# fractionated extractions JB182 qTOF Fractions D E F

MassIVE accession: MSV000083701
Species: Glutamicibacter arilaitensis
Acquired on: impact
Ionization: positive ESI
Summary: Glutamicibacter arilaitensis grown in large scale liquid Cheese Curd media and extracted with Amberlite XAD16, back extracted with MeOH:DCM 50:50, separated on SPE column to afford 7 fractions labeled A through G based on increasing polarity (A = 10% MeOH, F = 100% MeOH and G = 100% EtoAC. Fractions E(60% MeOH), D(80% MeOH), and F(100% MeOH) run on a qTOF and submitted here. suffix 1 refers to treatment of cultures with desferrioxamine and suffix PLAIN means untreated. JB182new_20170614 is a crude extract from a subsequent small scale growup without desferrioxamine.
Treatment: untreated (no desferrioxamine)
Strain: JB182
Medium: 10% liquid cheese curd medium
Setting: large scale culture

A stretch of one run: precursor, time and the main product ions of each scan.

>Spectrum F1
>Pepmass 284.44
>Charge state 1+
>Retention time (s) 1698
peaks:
200.15 : 8
200.99 : 24
201.95 : 17
202.20 : 3
205.12 : 6
208.05 : 4
210.20 : 6
213.12 : 3
219.92 : 8
223.13 : 14
224.12 : 9
227.00 : 6
235.33 : 3
237.85 : 3
238.92 : 9
240.21 : 24
241.04 : 8
245.22 : 3
247.15 : 93
249.11 : 11
252.98 : 10
254.08 : 3
255.15 : 9
261.06 : 10
264.24 : 11
265.14 : 100
266.42 : 13
267.23 : 14
END

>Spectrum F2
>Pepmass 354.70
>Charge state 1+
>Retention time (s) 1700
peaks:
295.35 : 7
296.03 : 2
313.36 : 28
314.30 : 10
314.78 : 5
315.24 : 1
316.13 : 2
329.67 : 5
330.04 : 2
331.33 : 100
332.20 : 45
332.64 : 20
333.27 : 10
333.69 : 5
334.34 : 9
335.61 : 4
338.34 : 1
340.42 : 2
349.61 : 1
350.23 : 1
351.14 : 2
352.35 : 1
END

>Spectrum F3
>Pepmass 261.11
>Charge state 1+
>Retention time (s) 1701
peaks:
200.05 : 9
201.12 : 5
202.10 : 2
203.08 : 6
213.00 : 2
215.04 : 7
217.10 : 2
227.06 : 4
230.20 : 3
231.04 : 5
232.03 : 24
240.04 : 3
241.07 : 34
243.09 : 100
244.54 : 3
END

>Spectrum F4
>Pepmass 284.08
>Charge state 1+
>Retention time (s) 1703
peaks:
201.16 : 2
205.15 : 2
207.36 : 5
209.07 : 4
211.20 : 6
212.97 : 10
213.26 : 1
214.26 : 2
218.93 : 3
219.92 : 1
221.14 : 2
223.24 : 1
225.03 : 7
225.83 : 2
227.17 : 6
229.04 : 2
235.12 : 1
237.15 : 1
240.14 : 8
241.06 : 2
243.12 : 2
245.33 : 4
247.26 : 19
248.31 : 1
264.31 : 11
265.22 : 100
266.22 : 22
267.26 : 2
END

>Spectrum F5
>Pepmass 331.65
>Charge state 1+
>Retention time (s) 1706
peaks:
203.22 : 2
213.22 : 2
218.96 : 3
240.31 : 9
245.93 : 2
247.16 : 7
251.03 : 4
253.15 : 7
254.13 : 2
267.05 : 3
268.25 : 21
273.92 : 3
274.79 : 3
284.15 : 3
290.25 : 3
291.83 : 3
295.20 : 24
311.31 : 2
313.18 : 100
313.96 : 50
314.37 : 20
314.86 : 13
315.45 : 19
316.80 : 4
318.69 : 4
329.02 : 4
331.28 : 57
331.82 : 12
END

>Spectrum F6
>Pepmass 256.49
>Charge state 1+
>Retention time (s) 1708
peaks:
204.04 : 3
205.14 : 2
208.16 : 28
208.92 : 15
211.16 : 9
212.20 : 2
213.17 : 11
215.04 : 3
216.07 : 20
218.20 : 1
219.06 : 28
222.05 : 27
226.20 : 2
227.16 : 17
229.04 : 2
235.25 : 3
236.32 : 7
237.07 : 100
238.12 : 38
239.13 : 6
240.24 : 6
256.42 : 14
END

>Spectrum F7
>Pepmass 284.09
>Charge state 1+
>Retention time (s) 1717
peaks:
200.16 : 8
200.97 : 32
202.02 : 2
205.09 : 7
207.18 : 3
209.14 : 6
213.16 : 15
214.24 : 11
218.97 : 24
220.03 : 11
221.06 : 10
223.24 : 3
226.05 : 4
227.03 : 31
228.19 : 7
240.12 : 12
241.15 : 4
245.22 : 5
247.13 : 57
248.02 : 4
252.92 : 2
256.25 : 4
262.22 : 2
263.23 : 9
264.10 : 5
265.17 : 100
266.18 : 13
267.08 : 6
END

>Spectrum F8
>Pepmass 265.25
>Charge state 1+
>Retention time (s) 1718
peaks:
205.17 : 30
206.22 : 26
207.20 : 2
209.15 : 3
211.10 : 2
217.23 : 14
218.16 : 9
228.25 : 11
234.86 : 7
245.11 : 35
247.12 : 100
END

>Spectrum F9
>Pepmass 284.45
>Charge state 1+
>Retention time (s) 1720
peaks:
200.20 : 2
200.90 : 15
207.12 : 8
209.12 : 5
214.16 : 16
215.12 : 10
218.98 : 19
222.94 : 9
227.10 : 19
228.27 : 28
229.14 : 3
240.24 : 4
241.15 : 8
242.16 : 7
247.10 : 19
248.40 : 17
251.42 : 12
263.34 : 4
264.14 : 6
265.31 : 100
266.25 : 2
268.12 : 16
END

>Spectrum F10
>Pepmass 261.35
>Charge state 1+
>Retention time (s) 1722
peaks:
203.11 : 30
204.02 : 14
215.94 : 17
219.22 : 17
231.05 : 10
233.13 : 12
241.14 : 100
242.92 : 16
261.00 : 4
END

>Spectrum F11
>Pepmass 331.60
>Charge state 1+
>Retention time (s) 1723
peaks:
231.02 : 2
240.30 : 2
243.90 : 3
250.64 : 4
252.00 : 8
253.24 : 5
257.17 : 4
268.16 : 10
284.02 : 3
287.02 : 2
290.36 : 2
294.22 : 3
295.28 : 18
296.96 : 2
297.86 : 2
311.02 : 4
313.19 : 100
314.23 : 37
314.68 : 10
315.29 : 7
316.48 : 8
317.17 : 9
317.65 : 4
319.11 : 6
322.03 : 2
322.63 : 3
329.51 : 4
331.27 : 53
END

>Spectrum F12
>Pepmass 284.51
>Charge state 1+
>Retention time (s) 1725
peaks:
200.10 : 76
201.20 : 2
202.12 : 11
214.06 : 99
218.96 : 5
219.94 : 48
223.16 : 4
227.05 : 3
228.16 : 44
229.10 : 4
240.32 : 53
242.14 : 6
247.22 : 19
252.52 : 6
265.14 : 100
266.20 : 4
266.95 : 7
268.03 : 40
END

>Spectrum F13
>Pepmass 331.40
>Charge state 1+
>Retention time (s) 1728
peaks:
219.24 : 5
229.06 : 4
229.87 : 7
231.85 : 4
235.12 : 2
251.26 : 8
252.53 : 3
254.94 : 4
256.04 : 6
258.12 : 2
259.02 : 3
268.23 : 14
269.34 : 5
283.33 : 2
284.22 : 3
295.10 : 11
296.23 : 8
311.18 : 3
313.18 : 100
313.68 : 32
314.19 : 30
314.54 : 6
316.14 : 5
316.60 : 3
318.90 : 3
328.16 : 5
329.25 : 4
331.33 : 56
END

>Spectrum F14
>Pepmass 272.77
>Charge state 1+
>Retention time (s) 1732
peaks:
202.02 : 9
203.30 : 1
204.05 : 41
210.24 : 6
212.12 : 6
215.03 : 19
216.04 : 4
219.12 : 10
229.13 : 8
231.94 : 6
238.03 : 29
238.85 : 24
239.96 : 13
241.16 : 21
242.25 : 6
242.77 : 4
244.40 : 2
252.24 : 21
253.20 : 17
254.27 : 100
255.24 : 2
257.06 : 14
257.85 : 3
END

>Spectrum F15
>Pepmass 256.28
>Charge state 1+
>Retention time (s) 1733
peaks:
200.11 : 7
201.17 : 16
205.12 : 17
209.25 : 21
213.16 : 15
219.25 : 18
220.32 : 7
222.93 : 19
224.09 : 32
225.12 : 29
226.10 : 3
227.94 : 4
229.20 : 5
235.68 : 6
236.27 : 26
237.13 : 100
237.89 : 51
239.21 : 14
240.15 : 11
END

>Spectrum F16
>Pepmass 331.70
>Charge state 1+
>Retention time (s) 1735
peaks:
205.02 : 9
208.02 : 3
217.02 : 7
226.96 : 4
230.96 : 4
247.12 : 7
251.09 : 9
252.06 : 5
254.26 : 7
255.03 : 4
256.13 : 6
268.25 : 25
269.16 : 7
272.05 : 7
285.25 : 5
290.72 : 25
295.19 : 38
304.42 : 10
308.97 : 4
313.24 : 100
314.03 : 70
314.52 : 46
315.08 : 10
315.97 : 17
316.31 : 6
317.15 : 4
318.35 : 3
323.05 : 6
END

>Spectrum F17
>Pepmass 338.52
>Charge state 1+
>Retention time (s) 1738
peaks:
205.18 : 3
207.14 : 2
209.25 : 2
212.12 : 3
221.13 : 2
223.16 : 5
226.19 : 5
238.23 : 12
240.34 : 3
245.22 : 3
254.26 : 4
265.02 : 1
268.16 : 18
282.15 : 7
291.32 : 3
292.97 : 10
294.09 : 3
296.02 : 2
301.14 : 21
302.02 : 3
303.25 : 100
304.24 : 19
308.82 : 1
319.42 : 35
320.15 : 13
321.24 : 96
321.56 : 9
322.33 : 9
END

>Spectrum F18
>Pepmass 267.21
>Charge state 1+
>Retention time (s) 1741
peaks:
201.34 : 6
203.02 : 4
205.08 : 10
205.94 : 7
208.05 : 8
208.80 : 1
211.05 : 57
214.20 : 1
219.04 : 4
220.84 : 3
223.06 : 11
225.05 : 15
229.12 : 5
231.11 : 11
232.96 : 7
235.92 : 10
237.00 : 1
238.29 : 19
239.11 : 15
247.12 : 100
248.60 : 39
249.19 : 90
249.95 : 4
250.85 : 3
256.37 : 3
267.11 : 22
END

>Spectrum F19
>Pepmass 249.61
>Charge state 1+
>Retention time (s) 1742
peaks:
203.01 : 29
206.13 : 3
207.12 : 6
213.10 : 38
218.99 : 6
219.92 : 11
229.06 : 14
230.00 : 16
231.13 : 100
232.16 : 25
235.90 : 2
END

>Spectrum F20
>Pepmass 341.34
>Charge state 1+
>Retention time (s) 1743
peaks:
209.04 : 11
218.96 : 4
233.07 : 36
247.19 : 5
248.09 : 7
249.15 : 14
255.14 : 12
263.19 : 4
265.04 : 6
266.26 : 7
267.24 : 52
278.92 : 4
285.26 : 50
286.32 : 7
290.96 : 6
294.84 : 7
302.36 : 6
303.30 : 46
304.26 : 5
305.20 : 7
317.16 : 4
318.85 : 9
321.31 : 100
322.44 : 8
323.37 : 5
327.23 : 4
330.32 : 14
331.03 : 4
END

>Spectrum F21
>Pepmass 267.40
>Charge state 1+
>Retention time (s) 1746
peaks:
205.12 : 8
206.82 : 4
208.32 : 3
209.12 : 4
209.98 : 8
211.10 : 2
218.17 : 2
220.94 : 2
225.05 : 1
235.13 : 4
247.15 : 11
249.19 : 100
250.28 : 11
257.15 : 2
END

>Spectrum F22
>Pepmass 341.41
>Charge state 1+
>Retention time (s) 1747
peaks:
205.41 : 13
211.25 : 26
213.03 : 22
222.14 : 4
226.22 : 5
229.14 : 6
234.32 : 10
239.05 : 7
249.16 : 11
255.12 : 12
267.28 : 57
268.23 : 13
285.22 : 99
286.22 : 3
303.17 : 100
303.47 : 11
304.24 : 66
305.19 : 5
313.82 : 8
314.40 : 5
317.23 : 10
320.22 : 5
321.35 : 24
322.31 : 22
323.22 : 54
329.25 : 14
331.36 : 22
333.13 : 10
END

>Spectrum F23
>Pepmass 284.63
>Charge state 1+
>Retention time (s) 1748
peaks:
200.07 : 20
201.13 : 26
205.14 : 6
209.16 : 7
210.25 : 8
212.92 : 6
214.20 : 10
214.94 : 5
217.22 : 6
219.13 : 7
219.87 : 4
221.13 : 16
222.36 : 11
223.13 : 7
226.26 : 9
227.28 : 13
228.99 : 18
233.55 : 7
240.22 : 20
242.56 : 5
247.21 : 100
248.13 : 7
252.73 : 5
255.04 : 22
263.32 : 10
265.18 : 63
266.07 : 37
267.17 : 12
END

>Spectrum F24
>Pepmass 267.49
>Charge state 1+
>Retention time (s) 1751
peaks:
207.96 : 12
210.97 : 8
219.13 : 7
229.06 : 2
237.07 : 2
239.06 : 7
240.02 : 1
247.09 : 9
247.31 : 1
248.22 : 11
249.12 : 100
250.40 : 6
251.34 : 3
END

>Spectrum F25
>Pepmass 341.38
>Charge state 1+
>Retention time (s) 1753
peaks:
201.04 : 5
204.97 : 8
206.52 : 4
207.06 : 4
208.44 : 5
212.34 : 4
219.09 : 12
227.25 : 11
240.23 : 24
249.25 : 19
252.52 : 6
254.42 : 12
265.25 : 3
266.15 : 7
267.14 : 32
281.10 : 4
285.21 : 32
286.18 : 21
303.37 : 100
304.37 : 27
305.31 : 9
306.12 : 4
307.07 : 15
317.09 : 9
318.42 : 4
321.32 : 94
322.04 : 7
323.14 : 33
END

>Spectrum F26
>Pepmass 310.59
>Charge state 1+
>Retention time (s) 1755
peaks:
205.17 : 8
209.14 : 1
212.13 : 4
219.14 : 4
220.27 : 3
223.34 : 3
225.99 : 5
233.20 : 2
237.23 : 2
238.20 : 2
240.25 : 1
254.17 : 3
275.28 : 94
276.30 : 12
293.24 : 100
294.25 : 9
END

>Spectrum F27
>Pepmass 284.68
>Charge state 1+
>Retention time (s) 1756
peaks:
200.24 : 4
201.10 : 16
201.85 : 3
209.05 : 9
212.17 : 10
214.19 : 4
218.95 : 35
219.41 : 3
221.12 : 16
224.04 : 3
225.04 : 15
227.09 : 11
228.36 : 12
229.37 : 23
237.13 : 14
239.14 : 4
240.20 : 12
242.22 : 13
247.13 : 31
248.17 : 10
254.22 : 7
254.89 : 4
255.34 : 4
264.13 : 18
265.21 : 100
266.19 : 26
267.05 : 11
267.84 : 5
END

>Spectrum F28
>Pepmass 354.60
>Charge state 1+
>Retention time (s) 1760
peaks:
261.25 : 1
295.49 : 3
313.30 : 17
314.20 : 11
315.18 : 4
315.80 : 4
316.35 : 1
329.61 : 2
331.33 : 100
332.17 : 36
332.60 : 16
333.27 : 9
333.71 : 5
334.18 : 2
335.29 : 3
336.34 : 11
336.73 : 2
337.32 : 2
340.05 : 1
349.44 : 1
350.44 : 2
351.16 : 1
354.37 : 12
END

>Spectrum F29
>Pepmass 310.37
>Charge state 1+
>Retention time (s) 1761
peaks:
205.15 : 6
206.29 : 4
209.05 : 3
211.13 : 3
212.22 : 2
219.23 : 6
221.11 : 7
224.34 : 2
226.31 : 2
227.25 : 2
233.23 : 3
237.02 : 1
240.20 : 2
241.05 : 1
254.28 : 3
261.23 : 4
268.29 : 1
269.22 : 1
275.24 : 100
276.20 : 4
277.02 : 2
277.92 : 2
291.07 : 10
292.32 : 3
293.27 : 77
294.10 : 11
295.09 : 2
END

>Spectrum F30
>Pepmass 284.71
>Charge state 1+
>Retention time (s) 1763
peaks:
201.13 : 32
201.96 : 21
209.13 : 16
212.92 : 10
214.23 : 29
215.96 : 11
219.03 : 37
219.96 : 27
221.14 : 9
224.13 : 18
226.19 : 9
228.33 : 7
229.25 : 24
237.12 : 6
239.02 : 11
240.26 : 90
240.92 : 9
243.09 : 39
247.27 : 81
248.23 : 27
248.93 : 6
249.96 : 12
255.06 : 44
256.06 : 20
263.92 : 7
265.14 : 100
266.15 : 71
266.98 : 50
END

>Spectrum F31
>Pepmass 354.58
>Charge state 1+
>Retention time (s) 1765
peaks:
257.46 : 1
279.08 : 1
295.27 : 4
312.58 : 2
313.33 : 25
314.23 : 13
315.47 : 4
316.06 : 3
316.55 : 1
318.07 : 2
330.06 : 2
331.35 : 100
332.25 : 39
332.68 : 19
333.37 : 5
333.88 : 5
334.82 : 5
335.37 : 1
337.18 : 1
339.44 : 2
349.72 : 2
351.77 : 2
352.94 : 1
354.69 : 2
END

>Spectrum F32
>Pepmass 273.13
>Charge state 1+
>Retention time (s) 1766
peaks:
201.03 : 29
201.90 : 3
202.91 : 15
203.97 : 10
209.05 : 31
212.05 : 5
217.06 : 74
219.22 : 46
222.96 : 10
226.15 : 11
227.25 : 21
228.20 : 3
228.97 : 17
230.08 : 19
234.05 : 3
234.92 : 10
237.06 : 25
237.96 : 16
239.05 : 21
240.15 : 18
241.07 : 40
253.26 : 65
254.25 : 100
255.10 : 57
256.12 : 42
END

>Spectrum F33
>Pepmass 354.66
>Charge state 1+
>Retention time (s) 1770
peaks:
285.28 : 1
295.31 : 6
313.31 : 35
314.23 : 13
314.75 : 5
315.20 : 3
316.10 : 2
316.48 : 1
317.35 : 2
329.57 : 2
331.36 : 100
332.19 : 46
332.91 : 16
333.48 : 12
334.12 : 5
334.80 : 3
336.69 : 4
349.70 : 1
350.48 : 1
352.12 : 1
354.55 : 1
END

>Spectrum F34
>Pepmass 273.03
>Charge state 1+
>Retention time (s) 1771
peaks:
202.05 : 70
202.95 : 39
210.06 : 18
211.15 : 15
212.09 : 15
213.10 : 70
214.05 : 8
215.14 : 17
217.12 : 12
223.64 : 7
225.27 : 26
227.14 : 72
228.22 : 10
229.16 : 8
230.04 : 19
230.52 : 7
232.26 : 33
235.02 : 17
237.92 : 17
239.05 : 91
240.13 : 24
244.15 : 15
252.30 : 5
253.01 : 10
254.06 : 47
255.12 : 100
256.32 : 10
256.93 : 97
END

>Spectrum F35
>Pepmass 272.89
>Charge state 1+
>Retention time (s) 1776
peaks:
203.06 : 25
204.02 : 34
207.12 : 19
209.08 : 64
211.02 : 74
211.95 : 12
213.02 : 21
214.02 : 18
215.05 : 8
216.23 : 26
224.12 : 10
224.97 : 32
227.02 : 39
227.85 : 29
229.94 : 12
234.12 : 13
235.34 : 8
238.04 : 64
238.87 : 24
240.10 : 43
242.90 : 4
244.00 : 3
252.15 : 42
253.17 : 100
254.13 : 58
254.87 : 27
257.00 : 3
END

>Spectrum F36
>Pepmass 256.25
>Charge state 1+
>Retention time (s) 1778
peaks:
200.09 : 2
208.04 : 3
209.24 : 4
210.05 : 23
213.19 : 7
215.15 : 16
219.13 : 43
220.03 : 6
222.20 : 7
226.04 : 4
236.07 : 8
237.04 : 100
238.06 : 35
238.29 : 7
239.13 : 20
254.27 : 4
END

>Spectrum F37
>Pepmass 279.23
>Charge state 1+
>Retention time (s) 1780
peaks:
200.99 : 38
202.92 : 3
206.13 : 12
215.16 : 17
217.05 : 1
218.98 : 100
220.00 : 19
223.02 : 4
225.03 : 17
231.16 : 16
235.02 : 7
259.07 : 26
260.87 : 4
262.03 : 4
END

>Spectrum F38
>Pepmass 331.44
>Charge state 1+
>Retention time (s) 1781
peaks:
203.02 : 2
212.43 : 3
228.96 : 1
234.12 : 5
241.13 : 6
246.92 : 2
251.18 : 5
252.52 : 2
253.17 : 5
261.55 : 3
268.24 : 16
272.77 : 3
295.18 : 16
296.36 : 4
310.74 : 1
312.22 : 3
313.27 : 100
314.08 : 33
314.65 : 12
315.38 : 13
317.98 : 3
329.55 : 14
329.90 : 2
331.22 : 36
END

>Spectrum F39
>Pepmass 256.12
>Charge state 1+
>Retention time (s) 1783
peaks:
200.04 : 25
201.05 : 22
208.04 : 4
209.30 : 2
210.72 : 5
212.03 : 8
213.06 : 29
214.08 : 17
216.12 : 14
217.84 : 5
219.08 : 18
220.10 : 2
220.85 : 7
223.12 : 6
224.22 : 20
224.94 : 6
226.92 : 12
235.05 : 5
236.20 : 32
237.15 : 100
237.96 : 12
239.20 : 30
END

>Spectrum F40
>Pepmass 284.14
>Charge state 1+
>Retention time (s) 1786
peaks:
200.90 : 3
207.20 : 3
207.96 : 7
218.98 : 4
220.15 : 56
223.14 : 22
226.19 : 8
238.23 : 25
240.16 : 100
241.07 : 19
245.05 : 7
247.17 : 79
254.04 : 3
255.08 : 22
256.22 : 30
263.03 : 10
264.00 : 85
264.38 : 34
265.14 : 75
266.33 : 63
END

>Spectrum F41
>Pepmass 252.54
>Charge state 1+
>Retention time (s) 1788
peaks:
205.12 : 7
206.00 : 15
207.03 : 27
209.05 : 10
215.07 : 10
217.11 : 17
218.02 : 4
221.23 : 41
223.06 : 5
224.02 : 6
226.22 : 5
233.06 : 100
233.53 : 7
234.21 : 37
234.86 : 19
235.25 : 18
236.60 : 2
END

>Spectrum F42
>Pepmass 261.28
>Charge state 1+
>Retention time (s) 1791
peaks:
200.74 : 10
201.96 : 4
203.24 : 6
213.11 : 4
214.12 : 23
215.06 : 8
217.88 : 13
231.15 : 2
232.02 : 11
240.26 : 8
241.16 : 100
242.10 : 8
243.04 : 10
244.15 : 6
245.12 : 9
246.06 : 7
258.98 : 26
END

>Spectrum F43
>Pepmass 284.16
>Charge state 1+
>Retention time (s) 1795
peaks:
200.96 : 14
201.82 : 9
203.80 : 2
212.05 : 4
219.02 : 12
220.03 : 9
224.77 : 6
225.20 : 1
226.82 : 7
237.22 : 5
239.21 : 15
240.10 : 12
242.02 : 10
245.20 : 1
246.32 : 3
247.16 : 79
253.02 : 6
254.23 : 13
255.15 : 23
257.22 : 3
262.73 : 3
264.15 : 42
265.08 : 100
265.47 : 12
266.28 : 4
END

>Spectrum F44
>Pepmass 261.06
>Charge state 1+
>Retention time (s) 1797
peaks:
201.35 : 100
203.04 : 91
205.10 : 7
213.14 : 13
217.04 : 6
223.00 : 6
226.22 : 31
240.17 : 94
241.13 : 61
241.63 : 5
243.06 : 81
251.00 : 8
END

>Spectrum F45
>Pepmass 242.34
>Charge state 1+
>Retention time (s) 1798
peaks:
201.06 : 18
205.08 : 25
207.83 : 5
209.06 : 13
214.17 : 6
221.65 : 4
222.32 : 8
223.16 : 100
224.10 : 41
225.02 : 7
END

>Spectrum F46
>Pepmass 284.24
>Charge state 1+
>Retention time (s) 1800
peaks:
201.00 : 19
202.02 : 7
204.20 : 2
204.95 : 18
208.92 : 5
211.12 : 6
213.20 : 2
214.26 : 31
219.10 : 23
220.22 : 6
223.04 : 6
226.00 : 19
229.20 : 1
238.15 : 19
240.16 : 27
241.06 : 5
246.20 : 2
247.24 : 54
248.11 : 26
252.00 : 2
253.06 : 10
254.24 : 9
255.09 : 8
256.32 : 4
263.97 : 19
265.15 : 100
266.34 : 2
267.26 : 8
END

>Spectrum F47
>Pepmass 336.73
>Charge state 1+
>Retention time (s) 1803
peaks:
203.10 : 2
205.08 : 2
207.10 : 3
212.23 : 4
217.22 : 2
219.12 : 10
221.16 : 3
223.06 : 2
226.27 : 4
234.77 : 2
235.41 : 4
238.04 : 2
245.14 : 4
254.23 : 4
259.20 : 4
263.18 : 4
265.15 : 1
266.21 : 2
268.19 : 1
275.18 : 1
279.03 : 3
301.27 : 42
302.18 : 6
317.23 : 2
318.28 : 1
319.36 : 100
320.29 : 14
321.24 : 2
END

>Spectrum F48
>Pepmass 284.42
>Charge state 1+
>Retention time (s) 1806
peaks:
201.86 : 5
205.15 : 2
207.22 : 4
208.04 : 4
209.00 : 17
210.15 : 2
211.15 : 2
215.36 : 2
217.15 : 7
220.07 : 2
220.96 : 2
223.00 : 2
223.77 : 3
224.26 : 7
226.94 : 2
239.04 : 17
239.97 : 34
240.40 : 2
241.96 : 11
247.17 : 25
248.33 : 12
252.26 : 2
254.13 : 6
254.91 : 3
256.09 : 15
263.32 : 19
265.19 : 100
267.07 : 13
END

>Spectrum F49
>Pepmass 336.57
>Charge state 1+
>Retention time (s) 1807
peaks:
203.06 : 2
204.42 : 3
205.20 : 12
212.13 : 6
216.94 : 15
219.15 : 3
223.25 : 5
224.17 : 5
235.12 : 3
238.09 : 3
252.06 : 3
255.24 : 5
262.93 : 4
266.12 : 8
275.12 : 6
277.23 : 2
283.25 : 4
299.22 : 3
300.63 : 2
301.29 : 53
302.14 : 9
313.48 : 12
317.04 : 6
317.34 : 2
318.34 : 8
319.25 : 100
319.52 : 10
320.30 : 15
END

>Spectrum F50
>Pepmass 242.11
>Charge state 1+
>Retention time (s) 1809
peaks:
204.95 : 21
205.83 : 18
212.94 : 6
214.12 : 17
215.12 : 26
222.15 : 37
222.99 : 100
223.24 : 37
224.96 : 65
225.93 : 37
242.02 : 17
END

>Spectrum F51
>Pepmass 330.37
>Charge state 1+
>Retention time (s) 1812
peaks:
218.18 : 11
219.12 : 7
220.03 : 22
225.05 : 3
240.08 : 9
249.95 : 4
252.95 : 11
259.98 : 6
266.24 : 4
267.15 : 27
268.23 : 100
269.34 : 7
270.21 : 18
272.94 : 12
283.10 : 12
283.53 : 8
292.14 : 6
293.28 : 11
295.12 : 59
296.13 : 16
297.92 : 50
311.35 : 32
312.34 : 13
313.21 : 90
313.73 : 11
314.92 : 18
316.02 : 25
328.69 : 8
END
